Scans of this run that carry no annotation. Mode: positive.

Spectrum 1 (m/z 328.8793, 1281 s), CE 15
114.8765 25
118.9081 38
140.9175 46
171.8446 34
175.0020 27
175.1147 27
177.9138 43
189.8337 34
195.8735 28
198.8446 44
208.8955 38
209.8769 60
217.8424 31
217.8478 51
220.8871 54
232.8301 47
233.8363 79
240.8603 36
242.8454 43
249.8297 100
249.8375 38
250.8410 40
256.8427 31
260.8409 40
266.8314 55
266.8435 31
269.8369 35
272.8429 44
287.8489 83
287.8555 43
288.8469 35
290.8560 54
297.8455 25
305.8613 32
311.8489 34
312.9230 32

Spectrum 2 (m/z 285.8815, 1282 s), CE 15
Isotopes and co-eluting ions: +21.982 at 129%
128.8737 7
159.8895 7
171.8592 15
171.8644 11
172.8523 6
174.8603 7
187.8406 8
191.8815 7
192.8645 6
192.8709 43
194.8786 16
196.8883 12
199.9327 16
206.8804 8
209.8491 9
209.8728 100
210.8818 7
210.8918 8
211.8747 8
212.8699 20
220.9368 8
226.9005 17
227.8744 12
227.8812 30
227.8907 7
227.9003 8
229.8723 21
229.8811 10
231.8934 14
236.9504 9
245.8699 11
245.8995 11
247.8961 8
250.8970 7
251.8998 10
269.9070 11

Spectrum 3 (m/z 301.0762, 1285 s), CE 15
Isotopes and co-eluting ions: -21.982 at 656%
128.8715 26
129.8745 44
136.0647 43
144.8671 43
152.9039 71
164.8980 34
167.8934 31
170.8677 30
173.8906 49
180.8733 34
192.8762 33
193.8922 39
194.8635 36
196.8669 34
202.8656 30
207.9320 82
209.8708 100
210.2340 39
211.8325 44
211.8895 59
213.9918 39
214.8877 36
216.8937 34
220.0999 44
224.8021 82
226.9049 31
227.8832 36
230.0264 34
238.8544 46
245.8494 30
245.8962 38
259.1687 66
266.8762 28
267.8695 30
283.8390 31
283.8611 31

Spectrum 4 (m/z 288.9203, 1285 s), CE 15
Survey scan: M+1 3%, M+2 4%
130.9226 31
132.9079 46
133.9070 28
134.9035 34
141.8258 37
145.0642 31
150.9161 41
151.8965 28
156.8915 29
158.8855 57
166.0806 32
166.8716 34
172.8609 31
173.0761 31
173.9332 35
188.8397 35
189.8680 38
192.0822 28
193.8720 52
203.8520 29
204.8352 28
206.9001 37
209.8729 54
210.8764 100
210.8817 30
212.8667 75
227.8816 35
229.8711 31
230.8833 28
231.8571 29
232.1364 41
232.7907 78
232.8365 28
245.8940 57
247.8829 31
271.9526 40

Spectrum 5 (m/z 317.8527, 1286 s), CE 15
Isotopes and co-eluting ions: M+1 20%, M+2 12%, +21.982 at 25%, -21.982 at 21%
114.9473 66
125.8915 34
146.0288 93
149.9637 61
152.0820 36
170.8719 61
171.8580 34
184.8877 36
202.8250 32
206.0510 57
212.8709 52
215.8287 34
232.9599 32
234.8401 41
235.8846 36
237.8804 48
238.8329 45
247.9805 32
250.8413 43
253.0912 52
258.8926 57
260.8664 36
264.8496 80
267.8052 57
268.8210 59
274.0772 32
282.8923 41
287.8407 34
287.8518 52
313.8011 100

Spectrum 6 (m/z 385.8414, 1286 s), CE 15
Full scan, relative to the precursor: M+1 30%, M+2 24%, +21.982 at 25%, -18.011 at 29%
142.9609 39
178.9058 61
184.8869 75
188.9175 48
198.0616 45
204.8923 64
206.8247 36
243.8199 57
247.8339 34
248.0854 54
252.1204 54
252.8987 80
254.8419 98
256.8526 66
264.8015 47
277.8294 43
279.8250 45
283.9648 36
290.8302 39
296.8417 32
298.0228 48
298.8005 64
312.7534 34
312.8000 36
313.8046 41
315.8156 36
317.8560 54
322.9023 52
323.8373 73
326.8496 39
327.1980 100
330.8045 68
343.1677 45
354.2731 64
365.7343 34
369.8140 34

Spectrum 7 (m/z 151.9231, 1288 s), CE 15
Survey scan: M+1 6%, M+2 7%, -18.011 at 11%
101.0477 29
128.9641 25
140.1394 100
142.9243 39

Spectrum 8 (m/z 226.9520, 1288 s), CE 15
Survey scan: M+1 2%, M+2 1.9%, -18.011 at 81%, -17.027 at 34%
128.0528 21
130.8927 22
132.9039 100
132.9107 17
133.1656 18
133.9053 15
135.9044 13
140.8966 14
148.9091 14
149.9057 63
149.9106 22
150.9159 37
152.0618 14
155.8617 20
156.8867 19
156.8939 17
158.9251 27
167.8707 23
167.9111 14
167.9162 33
168.9135 15
170.0587 24
170.0936 21
175.9023 14
182.9072 17
184.1047 22
186.8893 14
190.9312 22
191.9335 23

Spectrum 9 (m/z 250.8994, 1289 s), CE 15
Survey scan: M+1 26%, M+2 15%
107.0846 7
120.9157 6
128.8737 10
129.8647 9
132.9036 100
133.0233 8
133.9145 13
134.8834 8
144.8637 9
144.9404 8
149.9088 24
150.9119 6
151.9227 33
159.9324 8
165.0515 10
165.9090 6
166.9153 7
176.9008 12
178.9115 16
179.9222 11
184.9344 6
192.9484 11
194.0829 8
204.8314 6
210.9270 10
212.9218 16
214.8653 11
223.1429 7

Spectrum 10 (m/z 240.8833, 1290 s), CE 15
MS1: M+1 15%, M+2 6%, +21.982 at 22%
112.8971 50
115.9572 64
115.9672 100
133.9143 55
137.8700 36
139.8624 48
153.8459 52
172.8626 45
185.8838 33
194.9031 79
198.9266 38
204.9055 48
205.8761 79
206.8996 50
228.1085 38

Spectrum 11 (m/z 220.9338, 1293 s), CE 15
100.9555 21
113.9123 19
132.9065 100
133.9084 26
133.9131 48
134.9050 13
134.9129 11
135.0464 13
136.1100 10
151.9207 10
158.8799 12
164.8802 20
169.9309 10
174.8787 10
190.9351 12
193.0068 15
209.8382 9

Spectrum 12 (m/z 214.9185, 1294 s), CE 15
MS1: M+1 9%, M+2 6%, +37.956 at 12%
111.0446 80
129.1110 94
132.9073 97
142.9268 81
149.9108 100
151.9235 72
152.9218 47
158.9303 47
159.0854 66

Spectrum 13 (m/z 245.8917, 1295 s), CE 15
121.9517 25
124.9188 42
125.8746 20
131.8722 31
132.9064 65
140.8728 28
142.9256 32
149.9064 100
156.8916 21
160.9123 23
162.0625 41
162.9741 27
164.0701 47
164.9233 30
172.8833 36
175.9574 34
176.8602 30
177.8119 31
180.9147 44
182.8273 28
190.9323 55
210.8736 21
220.8799 23
222.1110 25

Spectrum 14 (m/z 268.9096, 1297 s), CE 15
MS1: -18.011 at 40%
113.8698 45
113.9669 23
118.9200 24
122.9493 25
132.9056 31
133.1190 29
134.0208 46
135.0067 45
154.9688 25
156.9281 26
164.9279 49
169.0228 32
173.9900 55
180.9202 27
185.8927 34
188.9091 23
189.8694 45
192.8671 51
194.8786 35
194.9030 27
196.8576 28
206.9057 26
208.8555 26
208.9005 26
209.0864 29
209.8729 25
210.8837 100
211.8783 42
212.8820 28
213.9431 23
227.8862 23
230.8831 58
233.8597 31
249.8719 32
250.8624 25
258.8074 29

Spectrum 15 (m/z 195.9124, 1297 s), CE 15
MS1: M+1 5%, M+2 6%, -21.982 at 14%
107.0509 23
120.9570 51
132.9061 53
136.1036 36
138.9654 100
152.0601 23

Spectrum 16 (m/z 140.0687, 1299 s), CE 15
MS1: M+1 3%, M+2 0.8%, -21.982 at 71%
100.6395 61
119.9327 75
126.1461 42
133.6588 100

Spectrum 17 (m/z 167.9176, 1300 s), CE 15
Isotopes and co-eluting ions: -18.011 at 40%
109.0704 57
154.0600 100

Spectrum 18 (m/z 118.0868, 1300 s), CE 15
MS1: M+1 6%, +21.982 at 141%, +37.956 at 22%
118.0881 100

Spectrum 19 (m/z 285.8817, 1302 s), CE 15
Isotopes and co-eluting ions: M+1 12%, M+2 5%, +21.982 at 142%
100.9306 5
116.9329 8
138.8742 3
140.9571 4
145.9633 3
158.8797 4
159.0571 3
168.9234 5
172.8639 7
177.8719 3
177.9525 5
180.8743 3
190.8744 3
192.8686 9
195.8868 3
198.8775 3
209.8740 100
210.8774 10
211.8685 13
211.8834 3
212.8710 20
213.8484 3
221.8395 3
224.2169 5
227.8846 17
228.8883 4
229.8797 9
230.0497 3
237.2543 3
245.8988 6
246.8923 3
247.8854 6
249.9057 3
250.8992 7
253.9588 6
278.8429 5

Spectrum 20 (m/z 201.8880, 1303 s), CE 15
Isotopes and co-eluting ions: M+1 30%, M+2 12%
115.0531 77
178.2961 100

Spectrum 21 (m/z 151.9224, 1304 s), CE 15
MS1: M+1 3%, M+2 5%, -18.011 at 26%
133.1058 88
145.6292 100

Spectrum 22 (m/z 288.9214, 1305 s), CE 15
126.8754 21
132.9041 50
139.9099 37
156.8666 26
172.8621 25
172.8738 39
173.8675 29
174.9355 27
175.8820 25
180.8746 29
194.9091 28
196.9163 21
200.8376 25
202.8956 23
206.8937 22
206.9025 25
207.8807 22
211.8649 37
211.8721 65
218.8658 27
219.8660 36
226.8690 19
227.8807 25
229.8651 37
229.8735 100
230.2558 28
230.8754 65
231.9137 21
232.8292 21
232.8365 27
246.8649 26
246.9008 22
249.8752 36
252.8932 27
273.8152 27
273.9408 39

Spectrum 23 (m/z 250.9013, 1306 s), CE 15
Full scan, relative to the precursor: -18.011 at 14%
132.9032 62
134.9037 29
134.9168 29
149.9054 48
150.9143 58
151.9233 98
152.9201 23
155.8584 46
167.9195 100
168.8677 26
169.8679 42
182.9099 32
184.9314 28
185.8344 58
190.9348 25
198.9283 40
200.9282 43
201.9280 30
210.9431 45
217.8039 23
227.1834 60
237.9986 29
248.7704 55

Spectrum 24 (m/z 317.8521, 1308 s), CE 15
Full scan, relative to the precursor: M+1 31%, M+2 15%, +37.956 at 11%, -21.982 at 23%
132.9020 29
134.9371 35
139.0861 40
140.9167 44
152.8697 27
172.8671 76
173.8517 29
174.8777 31
186.8400 25
188.8610 36
189.8830 47
192.8826 67
205.7975 64
205.8778 40
211.8384 27
214.9101 35
215.8276 40
218.8205 33
218.8658 51
219.8240 62
220.8783 100
233.8327 35
233.8478 40
235.8742 49
238.9016 53
241.8893 44
242.7932 38
242.8813 55
244.9096 29
254.8382 33
254.8818 51
259.8407 31
260.8197 27
264.8264 35
272.9490 42
310.0222 47

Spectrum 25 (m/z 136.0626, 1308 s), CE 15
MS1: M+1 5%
119.0387 95
126.8044 100

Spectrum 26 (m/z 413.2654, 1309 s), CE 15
144.9298 67
189.0125 37
205.8319 28
206.8334 38
221.8470 38
228.8430 43
241.7952 28
244.7953 37
246.8717 28
248.8297 40
254.8504 100
265.8102 58
266.8082 32
267.8084 32
272.2983 35
278.8007 28
278.8380 37
279.8338 38
294.8281 43
301.8190 30
302.7992 33
304.7565 32
310.8281 40
311.8103 38
313.3642 78
327.8009 33
330.8206 28
331.8071 43
335.4077 55
345.8115 32
349.8208 73
350.7861 33
352.8160 42
353.7763 57
355.8182 37
395.1768 28

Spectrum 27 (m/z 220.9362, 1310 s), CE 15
118.0670 18
119.0468 16
126.8733 20
128.0618 24
132.9000 21
132.9052 35
132.9486 24
133.1188 15
133.9116 100
134.9120 40
134.9443 15
135.9096 17
138.9138 16
147.9104 20
149.9563 31
151.9244 24
164.8745 19
165.0710 29
165.9115 20
178.9096 36
183.9994 19
190.9374 25
192.8877 21
198.8282 15
201.8872 20
215.0105 53

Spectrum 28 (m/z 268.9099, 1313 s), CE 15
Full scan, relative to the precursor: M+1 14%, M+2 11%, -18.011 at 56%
138.9067 26
141.1660 16
149.9037 14
155.0803 20
164.8447 15
171.8618 29
173.9035 14
176.8839 17
182.9189 16
184.8839 69
187.8616 26
189.8695 29
191.8775 13
192.8720 47
194.8756 25
195.0193 22
200.8781 13
201.1960 29
204.9048 20
205.9378 15
206.8994 14
207.9204 17
209.8737 43
210.8805 100
212.8772 14
217.8969 38
225.1145 33
225.8673 17
228.8865 13
228.8987 14
234.8551 19
237.8724 15
253.9458 13
255.8830 27

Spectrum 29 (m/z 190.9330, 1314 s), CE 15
100.9291 17
104.9588 18
105.9445 14
107.0485 76
132.9035 58
133.0230 14
133.9005 22
133.9083 15
134.8933 31
135.0418 28
135.0451 11
136.9047 17
149.0050 36
150.9131 100
150.9192 22
153.9253 21
167.1056 26

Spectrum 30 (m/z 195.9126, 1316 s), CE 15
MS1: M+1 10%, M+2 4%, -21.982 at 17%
105.0252 50
124.1041 88
133.9110 40
135.9032 100
139.1543 64
141.9044 69
148.9062 38
150.0763 45
150.9130 98
150.9643 83
154.9047 38
156.9594 45
157.0995 100

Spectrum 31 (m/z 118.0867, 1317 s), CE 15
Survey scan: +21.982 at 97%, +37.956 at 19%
118.0880 100

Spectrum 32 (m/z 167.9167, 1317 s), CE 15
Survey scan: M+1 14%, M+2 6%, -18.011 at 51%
108.9769 100
132.9990 94
156.9740 50

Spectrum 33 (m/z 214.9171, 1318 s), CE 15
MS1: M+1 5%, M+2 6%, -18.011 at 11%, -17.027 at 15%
107.0622 41
117.9319 33
126.9340 90
132.9024 100
133.9129 47
140.9169 75
142.9094 57
149.9047 63
151.9038 59
154.9035 33
157.0270 29
174.0946 41
178.8520 39
188.8409 33
199.0531 45

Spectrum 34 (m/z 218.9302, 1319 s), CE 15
111.8929 48
113.9056 13
116.0643 12
116.9059 29
132.8638 13
132.8998 13
132.9093 24
133.9105 100
134.9274 13
136.0841 25
136.1326 19
138.0736 12
140.8650 40
140.9334 15
141.1089 14
143.0733 17
150.9148 41
151.8862 34
151.9174 15
156.8876 19
166.1426 13
201.0438 16
204.1360 26

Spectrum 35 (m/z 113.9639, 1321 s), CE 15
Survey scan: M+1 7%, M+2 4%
108.0206 100

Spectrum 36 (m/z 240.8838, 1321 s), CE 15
132.9032 65
134.9002 52
141.1063 90
150.9143 59
155.8588 66
174.8613 62
183.0904 68
190.8748 83
194.9747 55
202.8577 83
216.9415 55
223.8920 72
226.0996 100

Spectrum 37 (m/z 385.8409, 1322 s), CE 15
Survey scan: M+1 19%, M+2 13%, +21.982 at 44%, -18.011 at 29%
107.0825 50
154.9423 35
156.8953 56
158.1062 29
210.9714 55
212.8373 23
248.1834 26
248.8286 36
254.8467 33
263.8213 28
265.8102 47
267.8089 27
267.8423 38
270.8213 28
272.8537 62
272.8637 28
281.8302 26
286.7895 76
289.7982 22
294.8296 53
295.8496 23
301.8372 27
302.7811 27
302.8473 24
319.8543 44
322.8733 23
327.7643 100
328.8081 23
330.8446 29
332.7858 38
346.8439 26
349.7939 37
369.8092 38
369.8260 31
369.8431 35
369.8506 71

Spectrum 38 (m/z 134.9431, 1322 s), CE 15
116.9289 100

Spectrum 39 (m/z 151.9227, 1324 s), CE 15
125.1681 46
134.4927 100
140.4269 59
145.7138 76

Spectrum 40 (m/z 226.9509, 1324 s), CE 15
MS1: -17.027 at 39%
128.0497 16
130.9077 16
132.9011 13
132.9060 83
135.8701 21
139.8901 12
144.9307 14
149.9062 100
152.9241 14
155.9157 19
156.8913 19
156.9738 27
167.9171 99
168.9280 13
169.0796 30
180.8831 16
190.9356 15
190.9907 14
195.9165 16
196.9182 16
197.9291 16
214.8247 18
221.1322 13

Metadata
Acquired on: Waters SYNAPT G2-S
